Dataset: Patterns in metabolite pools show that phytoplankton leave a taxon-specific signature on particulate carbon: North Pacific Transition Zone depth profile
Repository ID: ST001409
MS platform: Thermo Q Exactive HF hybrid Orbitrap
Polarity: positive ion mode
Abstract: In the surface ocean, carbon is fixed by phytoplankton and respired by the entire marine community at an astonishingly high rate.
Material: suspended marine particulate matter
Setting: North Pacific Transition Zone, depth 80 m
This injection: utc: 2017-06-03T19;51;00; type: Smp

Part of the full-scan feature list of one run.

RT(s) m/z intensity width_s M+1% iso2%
1297 280.002 3.9e4 28 - -
1300 111.039 3.4e4 13 - -
1300 528.353 3.4e4 25 - -
1301 316.995 3.9e4 61 - -
1301 480.940 3.2e4 21 - -
1301 123.112 3.5e4 8 - -
1301 270.279 3.1e4 29 - -
1302 396.005 3.6e4 51 - -
1303 223.097 3.7e4 17 - -
1304 123.394 3.9e4 35 - -
1305 151.097 3.6e4 9 - -
1305 282.973 3.5e4 16 - -
1306 266.223 3.3e4 16 - -
1307 167.050 4.9e4 6 - -
1307 156.038 3.6e4 31 - -
1307 74.033 3.1e4 17 - -
1308 209.070 4.3e4 31 - -
1309 114.055 3.1e4 32 - -
1310 118.035 1.9e5 114 - -
1310 731.853 3.4e4 16 - -
1310 124.076 3.1e4 38 - -
1311 120.033 3.5e4 62 - -
1311 711.880 3.2e4 9 - -
1311 153.091 3.2e4 11 - -
1311 142.071 4.5e4 21 - -
1311 144.102 3.5e4 49 - -
1312 60.082 5.1e4 176 - -
1312 185.032 3.2e4 6 - -
1312 138.091 3.1e4 38 - -
1313 124.004 5.0e4 82 - -
1314 203.036 5.1e4 32 - -
1314 626.910 4.3e4 157 - -
1314 627.911 4.2e4 13 - -
1314 123.113 3.1e4 13 - -
1315 209.026 4.4e4 4 - -
1315 605.892 3.8e4 17 - -
1315 164.178 3.7e4 15 - -
1315 455.962 3.4e4 10 - -
1315 273.996 3.2e4 6 - -
1316 183.036 6.4e4 47 - -
1316 115.059 6.0e4 21 - -
1316 206.077 3.2e4 5 - -
